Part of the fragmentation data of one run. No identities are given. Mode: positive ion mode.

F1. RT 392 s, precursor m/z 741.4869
Abundant: 649.449, 645.497, 644.494. Low abundance: 738.499, 737.502, 650.447, 647.497, 646.500, 627.465, 251.082.

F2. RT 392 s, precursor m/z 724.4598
Abundant: 645.496, 644.493. Less abundant: 649.447, 646.501, 628.497, 627.470. Low abundance: 647.495, 629.500, 600.469, 133.086.

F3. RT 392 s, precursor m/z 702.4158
Abundant: 605.424. Less abundant: 606.427. Low abundance: 627.465, 621.395, 607.429.

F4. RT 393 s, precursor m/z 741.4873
Abundant: 649.448, 645.497, 644.494. Low abundance: 738.498, 650.453, 646.502, 627.471, 277.094, 233.067, 133.087.

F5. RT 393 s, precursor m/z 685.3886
Abundant: 605.423. Less abundant: 606.428, 602.474, 601.469. Low abundance: 671.492, 607.428, 600.461, 585.441, 584.444, 583.444.

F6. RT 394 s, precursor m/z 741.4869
Abundant: 649.450, 645.498, 644.495. Low abundance: 739.505, 738.504, 737.501, 646.497, 627.468, 251.084, 233.070.

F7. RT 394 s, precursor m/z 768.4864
Abundant: 688.521. Less abundant: 693.477, 689.523. Low abundance: 765.341, 690.525, 673.520, 672.521, 671.495, 209.007, 133.085.

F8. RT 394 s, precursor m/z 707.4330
Abundant: 628.469, 627.468. Less abundant: 629.474, 607.430, 606.426, 588.415, 587.413, 221.140, 177.111, 133.086.

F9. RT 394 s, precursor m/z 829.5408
Abundant: 737.502, 733.551, 732.546. Less abundant: 734.556. Low abundance: 738.505, 735.553, 189.045, 133.085.

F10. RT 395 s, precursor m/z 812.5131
Abundant: 733.551, 732.547. Less abundant: 737.504, 716.551. Low abundance: 809.356, 734.549, 717.565, 715.519, 688.519, 297.059.

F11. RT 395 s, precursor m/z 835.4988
Abundant: 738.508, 737.504. Less abundant: 739.507. Low abundance: 833.425, 759.547, 740.508, 720.496, 719.491.

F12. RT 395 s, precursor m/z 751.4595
Abundant: 671.495, 631.444. Less abundant: 673.497, 672.500, 651.459, 650.451, 649.447, 632.448, 257.249, 177.112.

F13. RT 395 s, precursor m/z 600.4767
Abundant: 600.469, 583.443. Less abundant: 584.446. Low abundance: 553.874, 415.254, 301.272, 257.248, 221.139, 177.112, 133.088.

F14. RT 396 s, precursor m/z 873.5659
Abundant: 781.528, 777.575, 776.573. Less abundant: 782.534, 778.578. Low abundance: 779.591, 233.064.

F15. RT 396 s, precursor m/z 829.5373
Abundant: 737.503, 733.548, 732.546. Less abundant: 734.550. Low abundance: 812.503, 738.505, 735.554, 277.094, 233.070, 117.089.

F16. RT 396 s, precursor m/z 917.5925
Abundant: 825.554, 821.600, 820.601. Less abundant: 826.558, 822.601. Low abundance: 900.560, 789.987, 677.970, 565.964, 247.938.

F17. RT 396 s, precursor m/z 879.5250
Abundant: 782.531, 781.529. Less abundant: 783.533, 763.517. Low abundance: 877.449, 861.488, 803.573, 784.540, 778.575, 764.519.

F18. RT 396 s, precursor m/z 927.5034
Abundant: 927.494, 826.561. Less abundant: 847.596, 839.442, 827.559, 807.541. Low abundance: 848.602, 828.566, 825.558, 808.544.

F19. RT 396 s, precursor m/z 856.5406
Abundant: 781.527, 777.577, 776.575. Low abundance: 778.581, 761.574, 760.566, 512.252, 304.129, 283.271, 177.107.

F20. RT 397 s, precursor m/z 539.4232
Abundant: 490.815, 490.311, 487.830, 371.228, 301.274, 257.249, 221.138, 177.112, 133.086. Less abundant: 213.222.

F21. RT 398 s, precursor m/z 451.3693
Abundant: 451.363, 283.177, 257.248, 177.112, 133.086. Less abundant: 407.337, 301.272, 221.137, 213.220, 178.117.

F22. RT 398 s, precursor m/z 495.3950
Abundant: 495.388, 451.363, 327.203, 257.247, 221.137, 213.221, 177.113, 133.086. Less abundant: 407.337, 169.196.

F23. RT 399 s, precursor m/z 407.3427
Abundant: 239.148, 133.085. Less abundant: 363.309, 257.244, 213.220, 195.122, 177.112, 169.194, 151.095. Low abundance: 364.311.

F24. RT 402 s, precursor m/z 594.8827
Abundant: 594.877, 592.897, 592.399, 255.232. Less abundant: 590.018, 584.384, 583.883, 256.236, 133.086. Low abundance: 586.861.

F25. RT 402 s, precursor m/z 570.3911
Abundant: 570.385, 561.867, 255.232. Less abundant: 564.342, 562.371, 256.234. Low abundance: 562.878, 283.264, 133.088, 99.044.

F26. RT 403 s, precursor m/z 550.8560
Abundant: 550.849, 548.870, 548.371, 255.231. Less abundant: 542.333, 540.359, 539.862, 256.234. Low abundance: 542.835, 540.859.

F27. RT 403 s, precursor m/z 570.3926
Abundant: 570.387, 561.869, 255.231. Less abundant: 564.347, 562.374, 256.235. Low abundance: 562.875, 211.201, 177.107, 125.058.

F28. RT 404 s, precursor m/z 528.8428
Abundant: 528.838, 526.859, 526.359, 255.233. Less abundant: 520.825, 520.324, 518.847, 518.347, 517.845, 256.234.

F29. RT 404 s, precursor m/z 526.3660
Abundant: 526.358, 517.845, 255.232. Less abundant: 520.830, 520.320, 518.849, 518.346, 256.233. Low abundance: 133.085, 99.044.

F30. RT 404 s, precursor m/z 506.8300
Abundant: 506.824, 255.232. Less abundant: 504.846, 504.346, 498.809, 498.310, 496.332, 495.831, 256.236. Low abundance: 496.833.

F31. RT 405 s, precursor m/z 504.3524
Abundant: 504.346, 495.832, 255.232. Less abundant: 498.310, 496.334, 256.234. Low abundance: 499.313, 498.807, 496.835, 340.179.

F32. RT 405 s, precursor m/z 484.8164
Abundant: 484.812, 255.232. Less abundant: 476.799, 476.298, 473.816, 256.235. Low abundance: 482.835, 482.332, 474.321, 133.085.

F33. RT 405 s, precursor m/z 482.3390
Abundant: 482.334, 476.296, 255.232. Less abundant: 476.799, 474.325, 473.819, 256.233. Low abundance: 474.820, 260.109, 257.233.

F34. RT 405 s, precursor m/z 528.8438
Abundant: 528.836, 526.862, 526.357, 255.232. Less abundant: 520.825, 520.325, 518.851, 518.355, 517.847, 256.237.

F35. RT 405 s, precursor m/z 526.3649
Abundant: 526.359, 256.237, 255.231. Less abundant: 520.328, 518.851, 518.353, 517.844. Low abundance: 520.816, 517.336, 131.073.

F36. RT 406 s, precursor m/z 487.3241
Abundant: 476.297, 255.232. Less abundant: 485.309, 484.809, 477.301, 476.800, 256.235. Low abundance: 485.812, 477.802, 252.128.

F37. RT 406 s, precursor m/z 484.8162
Abundant: 484.809, 476.298, 473.818, 255.233. Less abundant: 482.333, 476.800, 474.323, 256.235. Low abundance: 477.295, 474.825.

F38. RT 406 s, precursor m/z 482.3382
Abundant: 482.334, 476.301, 255.233. Less abundant: 476.801, 474.826, 474.321, 473.817, 256.236. Low abundance: 257.241, 133.089.

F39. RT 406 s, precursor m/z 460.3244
Abundant: 460.322, 454.284, 395.174, 255.232. Less abundant: 454.791, 452.307, 451.810, 413.187, 377.169, 256.237.

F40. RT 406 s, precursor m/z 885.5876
Abundant: 885.578, 255.230. Less abundant: 882.543, 283.261, 256.238. Low abundance: 875.037, 437.227, 419.220, 383.175, 349.181.

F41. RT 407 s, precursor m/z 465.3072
Abundant: 463.296, 462.794, 454.788, 454.284, 256.233, 255.231. Less abundant: 462.259, 455.285, 133.086. Low abundance: 257.239.

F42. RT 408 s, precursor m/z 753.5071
Abundant: 255.232. Less abundant: 753.498, 283.265, 256.233. Low abundance: 751.454, 750.977, 741.956, 741.470, 315.209, 221.141.

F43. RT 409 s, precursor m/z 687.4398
Abundant: 684.439, 683.478, 675.919, 605.430, 514.301, 284.269, 283.263, 256.235, 255.231, 133.084.

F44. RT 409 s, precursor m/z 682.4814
Abundant: 665.443, 255.233. Less abundant: 666.456, 283.262, 256.234. Low abundance: 676.428, 675.924, 664.434, 155.068, 133.088.

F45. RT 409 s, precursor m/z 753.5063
Abundant: 749.975, 283.260, 255.231. Less abundant: 753.498, 751.954, 750.472, 741.960, 687.417, 284.268, 256.236.

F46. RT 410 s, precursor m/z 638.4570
Abundant: 255.232, 226.215. Less abundant: 622.426, 621.419, 283.263, 256.234, 254.246. Low abundance: 629.434, 315.301, 227.211.

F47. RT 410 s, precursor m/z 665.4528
Abundant: 283.263, 255.231. Less abundant: 665.446, 663.541, 663.331, 654.416, 653.908, 256.233. Low abundance: 222.135, 171.138.

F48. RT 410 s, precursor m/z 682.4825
Abundant: 665.448, 283.262, 255.231. Less abundant: 675.914, 675.415, 666.450, 664.425, 284.265, 256.235, 177.110.

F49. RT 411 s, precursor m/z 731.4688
Abundant: 729.927, 283.262, 133.085. Less abundant: 728.506, 728.464, 635.426, 371.224, 361.202, 217.108, 199.170.

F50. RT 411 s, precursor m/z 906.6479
Abundant: 906.637, 255.231. Less abundant: 904.562, 902.601, 889.622, 730.927, 727.959, 383.178, 283.264, 256.235.

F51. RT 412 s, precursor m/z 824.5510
Abundant: 824.542. Less abundant: 821.579, 821.515, 820.576, 595.331, 383.188, 283.261, 257.238, 255.232, 251.079.

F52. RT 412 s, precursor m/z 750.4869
Abundant: 741.973, 283.263. Less abundant: 750.480, 748.032, 747.994, 741.456, 739.493, 738.986, 284.263, 133.089.

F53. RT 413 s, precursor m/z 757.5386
Abundant: 255.231. Less abundant: 753.467, 283.267, 256.237. Low abundance: 753.963, 576.455, 265.154, 257.238, 177.116, 105.068.

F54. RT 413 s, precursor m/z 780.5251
Abundant: 780.517. Less abundant: 774.008, 311.299, 283.264. Low abundance: 777.475, 776.562, 337.201, 256.240, 255.227, 133.085.

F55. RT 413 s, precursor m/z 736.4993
Abundant: 736.488, 378.268. Less abundant: 733.528, 507.277, 383.187, 379.273, 377.267, 283.266. Low abundance: 732.547, 383.241.

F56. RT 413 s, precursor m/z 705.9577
Abundant: 705.953, 703.972, 703.468, 283.264. Less abundant: 704.415, 702.954, 698.447, 255.231, 199.167, 177.109.

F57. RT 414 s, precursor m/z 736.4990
Abundant: 736.489. Less abundant: 730.505, 507.271, 383.175, 378.273, 377.265, 309.274, 283.265, 255.233, 203.134.

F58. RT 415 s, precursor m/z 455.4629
Abundant: 455.457, 352.359, 226.217. Less abundant: 230.247, 227.218. Low abundance: 453.759, 453.318, 404.322, 399.312, 237.220.

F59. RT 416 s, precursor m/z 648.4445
Abundant: 648.438, 419.229, 283.262. Less abundant: 628.462, 392.201, 379.924, 208.154, 144.077, 135.006, 98.984.

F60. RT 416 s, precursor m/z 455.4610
Abundant: 455.457, 352.357. Less abundant: 353.362, 226.218. Low abundance: 453.298, 354.363, 231.257, 230.249, 227.222, 226.270.

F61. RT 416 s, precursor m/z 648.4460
Abundant: 648.438. Less abundant: 641.931, 570.456, 315.187, 298.284, 291.188, 283.266, 199.096, 188.104, 99.048.

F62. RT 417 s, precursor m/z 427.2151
Abundant: 427.209. Less abundant: 324.323, 322.306. Low abundance: 425.353, 383.357, 325.328, 325.266, 324.381, 159.969, 152.981.

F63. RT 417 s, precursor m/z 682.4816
Abundant: 682.472, 665.442, 255.233. Less abundant: 666.448, 366.139, 284.258, 283.262, 256.235. Low abundance: 665.353, 475.681.

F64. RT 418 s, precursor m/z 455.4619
Abundant: 455.459, 352.359, 226.217. Less abundant: 453.319, 353.362. Low abundance: 392.222, 354.361, 255.256, 230.245, 227.219.

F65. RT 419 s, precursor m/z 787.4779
Abundant: 405.227, 325.272. Less abundant: 787.468, 785.493, 784.999, 707.501, 691.461, 406.231, 322.325, 221.138.

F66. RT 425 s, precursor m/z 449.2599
Abundant: 369.297. Less abundant: 371.296, 370.300, 325.274. Low abundance: 379.191, 364.349, 326.292, 265.252, 226.204, 151.100.

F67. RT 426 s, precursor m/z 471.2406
Abundant: 471.235, 469.435, 226.216. Less abundant: 452.400, 347.305. Low abundance: 392.372, 371.768, 277.152, 227.194, 129.103.

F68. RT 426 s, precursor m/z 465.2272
Abundant: 465.222, 449.254, 370.303, 369.296. Less abundant: 450.255, 385.272, 289.201, 287.184, 271.192, 253.185.

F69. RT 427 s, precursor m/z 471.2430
Abundant: 471.236, 469.433, 392.371. Less abundant: 451.245, 370.301, 227.214, 226.219. Low abundance: 391.275, 371.299, 267.257.

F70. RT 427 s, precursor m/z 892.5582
Abundant: 449.254, 369.298. Less abundant: 471.237, 450.259, 370.303. Low abundance: 811.520, 451.257, 365.346, 364.343, 227.201.

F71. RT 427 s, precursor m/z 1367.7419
Abundant: 472.240, 471.236. Less abundant: 1367.729, 914.461, 913.468, 473.237, 369.299. Low abundance: 921.484, 920.493, 403.232.

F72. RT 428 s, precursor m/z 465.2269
Abundant: 449.256, 385.270, 369.297. Less abundant: 450.259, 386.266, 370.303, 287.190. Low abundance: 269.177, 253.183, 188.115.

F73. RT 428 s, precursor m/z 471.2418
Abundant: 471.237. Less abundant: 469.433, 392.374, 391.276, 226.219. Low abundance: 469.214, 431.302, 347.307, 164.101, 101.020.

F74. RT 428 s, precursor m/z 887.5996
Abundant: 449.255, 445.302, 444.297, 369.299, 364.342, 347.316, 151.096. Less abundant: 450.261, 348.316, 227.196.

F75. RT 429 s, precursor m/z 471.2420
Abundant: 471.236. Less abundant: 469.435, 392.375. Low abundance: 393.377, 391.288, 389.272, 347.310, 226.218, 142.941, 113.016.

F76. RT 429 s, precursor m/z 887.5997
Abundant: 449.254, 444.299, 369.298, 364.343, 347.319. Less abundant: 445.296, 365.343, 227.200, 133.093. Low abundance: 141.160.

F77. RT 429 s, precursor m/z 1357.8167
Abundant: 919.480, 914.467, 913.468, 817.544, 471.237, 449.256, 369.297. Less abundant: 915.467, 818.549, 450.256.

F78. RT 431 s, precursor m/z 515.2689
Abundant: 515.262, 436.402. Less abundant: 392.374. Low abundance: 437.401, 411.304, 393.375, 391.344, 195.127, 125.062, 105.034.

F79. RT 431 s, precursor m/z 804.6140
Abundant: 472.240, 471.235, 227.202, 171.137. Less abundant: 796.525, 787.576, 473.236, 369.303, 199.172, 133.090.

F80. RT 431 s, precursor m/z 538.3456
Abundant: 413.323. Less abundant: 493.282, 414.327. Low abundance: 495.384, 483.192, 462.262, 415.327, 331.180, 326.924, 150.964.

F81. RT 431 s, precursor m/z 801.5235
Abundant: 797.022, 796.510, 796.027, 472.242, 471.236, 255.231, 227.200, 199.168, 171.139. Less abundant: 465.229.

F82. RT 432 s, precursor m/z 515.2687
Abundant: 515.262, 436.400. Less abundant: 437.403, 391.339. Low abundance: 438.408, 392.350, 321.175, 235.984, 177.093, 142.938.

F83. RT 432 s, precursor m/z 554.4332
Abundant: 554.427. Less abundant: 515.269, 301.269. Low abundance: 493.833, 473.351, 459.380, 413.324, 369.296, 219.127, 172.139.

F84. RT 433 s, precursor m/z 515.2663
Abundant: 515.264, 436.398. Less abundant: 437.401, 391.342. Low abundance: 512.245, 432.310, 411.305, 291.208, 177.096, 142.938.

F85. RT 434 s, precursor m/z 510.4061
Abundant: 510.400, 429.298. Less abundant: 430.301, 325.187, 287.188, 283.259, 271.197, 269.177, 253.186, 219.127.

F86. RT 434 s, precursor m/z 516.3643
Abundant: 437.404, 436.398, 391.335. Less abundant: 516.365, 283.265. Low abundance: 438.397, 411.312, 392.343, 285.267, 142.938.

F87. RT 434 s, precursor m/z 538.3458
Abundant: 413.324. Less abundant: 493.281, 414.329, 283.263. Low abundance: 494.292, 489.485, 285.260, 253.128, 171.139, 133.086.

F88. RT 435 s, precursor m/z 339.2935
Abundant: 339.291, 98.984. Less abundant: 337.104, 247.241. Low abundance: 265.249, 263.103, 186.040, 155.066, 151.101, 139.116.

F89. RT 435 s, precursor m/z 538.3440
Abundant: 414.329, 413.324. Less abundant: 493.282. Low abundance: 495.275, 457.353, 415.329, 296.295, 283.263, 240.236, 227.202.

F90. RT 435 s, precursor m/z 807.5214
Abundant: 805.534, 805.032, 804.531, 227.201, 171.138, 133.086. Less abundant: 488.323, 391.341, 311.297, 228.206.

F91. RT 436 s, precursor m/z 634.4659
Abundant: 634.457, 413.323. Less abundant: 631.511, 493.281, 283.260. Low abundance: 631.052, 525.284, 437.776, 133.088, 116.080.

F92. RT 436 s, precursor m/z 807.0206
Abundant: 807.010, 805.037, 804.530, 227.200, 171.139. Less abundant: 488.327, 481.263, 391.339, 311.294, 255.232.

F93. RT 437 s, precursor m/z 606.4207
Abundant: 606.412, 284.266, 283.263. Less abundant: 603.716, 600.394, 600.033, 598.899, 598.405, 597.896, 199.171.

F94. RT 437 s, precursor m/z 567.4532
Abundant: 285.279, 283.263, 177.110. Less abundant: 556.359, 371.226, 329.306, 284.269, 265.166, 221.139, 133.085.

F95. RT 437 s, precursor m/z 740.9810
Abundant: 740.972, 738.996, 738.488, 227.200, 171.138. Less abundant: 732.955, 730.983, 729.985, 311.294, 172.140.

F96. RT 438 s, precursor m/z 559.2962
Abundant: 559.289, 480.428, 283.263. Less abundant: 553.876, 481.435, 284.265. Low abundance: 554.372, 439.340, 311.300, 133.087.

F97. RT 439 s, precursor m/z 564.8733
Abundant: 562.892, 562.389, 283.264. Less abundant: 562.292, 561.288, 556.345, 554.377, 553.873, 482.425, 284.267.

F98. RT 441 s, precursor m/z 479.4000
Abundant: 435.366, 283.261, 177.113, 133.085. Less abundant: 436.371, 285.272, 284.268, 283.173, 241.250, 239.146.

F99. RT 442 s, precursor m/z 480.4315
Abundant: 480.425, 435.368, 283.263. Less abundant: 436.375, 284.267, 239.145, 133.088. Low abundance: 241.254, 239.236, 221.132.

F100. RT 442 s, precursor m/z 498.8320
Abundant: 498.826, 496.421, 490.313, 283.264. Less abundant: 496.349, 491.316, 490.813, 488.331, 487.837, 479.392.

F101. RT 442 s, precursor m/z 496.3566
Abundant: 496.354, 490.310, 488.339, 487.840, 479.396, 283.265. Less abundant: 480.403, 413.320, 284.265, 177.120.

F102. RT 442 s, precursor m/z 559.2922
Abundant: 559.287, 480.428. Less abundant: 481.419, 479.402, 455.346, 249.243, 239.088, 221.141. Low abundance: 435.378, 283.264.

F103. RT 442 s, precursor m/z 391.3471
Abundant: 391.342, 195.123, 133.086. Less abundant: 347.318, 285.278, 196.126, 177.111, 151.096, 117.089, 107.071.

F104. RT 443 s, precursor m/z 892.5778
Abundant: 892.567. Less abundant: 532.353, 452.392, 284.267. Low abundance: 888.621, 636.330, 635.328, 571.246, 311.293, 283.262.

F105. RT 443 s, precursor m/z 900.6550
Abundant: 559.289, 457.350. Less abundant: 458.355. Low abundance: 560.290, 538.314, 537.305, 496.412, 459.354, 439.337, 227.202.

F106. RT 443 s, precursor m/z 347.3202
Abundant: 151.096, 133.086. Less abundant: 345.216, 285.279, 197.227, 141.159. Low abundance: 347.321, 226.218, 152.098, 89.056.

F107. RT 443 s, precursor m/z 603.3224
Abundant: 603.315. Less abundant: 524.453. Low abundance: 525.456, 523.360, 499.359, 483.366, 303.291, 239.083, 195.059, 142.939.

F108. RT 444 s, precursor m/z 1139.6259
Abundant: 604.319, 603.317. Less abundant: 1139.616, 605.317. Low abundance: 606.314, 559.284, 503.392, 502.380, 501.372, 484.382.

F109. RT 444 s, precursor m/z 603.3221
Abundant: 603.315, 524.453. Low abundance: 525.454, 523.422, 523.352, 484.363, 483.366, 347.249, 287.140, 142.937.

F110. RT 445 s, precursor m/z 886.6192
Abundant: 886.609, 283.264. Less abundant: 869.579, 480.393, 284.270, 133.085. Low abundance: 742.451, 604.331, 569.431, 560.292.

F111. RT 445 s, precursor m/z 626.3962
Abundant: 546.407, 545.403, 502.382, 501.374. Less abundant: 547.411, 227.203. Low abundance: 548.406, 401.245, 341.737, 311.286.

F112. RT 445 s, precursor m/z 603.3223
Abundant: 603.316. Less abundant: 525.459, 524.452. Low abundance: 601.296, 523.421, 499.362, 483.365, 479.396, 327.204, 265.099.

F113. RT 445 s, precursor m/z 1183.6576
Abundant: 603.316. Less abundant: 1183.641, 605.317, 604.319. Low abundance: 606.318, 502.374, 501.375, 483.363.

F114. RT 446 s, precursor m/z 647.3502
Abundant: 647.342. Less abundant: 528.394, 527.391. Low abundance: 568.480, 567.441, 524.454, 311.296, 239.087, 227.196, 142.937.

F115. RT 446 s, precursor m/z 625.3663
Abundant: 545.404, 501.376. Less abundant: 546.405. Low abundance: 547.408, 542.457, 541.450, 540.445, 524.423, 502.380, 171.142.

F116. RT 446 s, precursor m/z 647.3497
Abundant: 647.342. Less abundant: 527.390. Low abundance: 568.479, 528.396, 287.144, 265.099, 239.086, 237.076, 195.060, 142.938.

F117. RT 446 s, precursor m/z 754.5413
Abundant: 754.532, 283.263. Less abundant: 738.508, 737.502, 284.265. Low abundance: 739.515, 503.246, 285.272, 227.197, 177.113.

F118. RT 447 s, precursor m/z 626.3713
Abundant: 546.406, 545.402. Less abundant: 547.408. Low abundance: 548.411, 501.376.

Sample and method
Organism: Homo sapiens
Instrument: maXis
Material: skin swab
Project: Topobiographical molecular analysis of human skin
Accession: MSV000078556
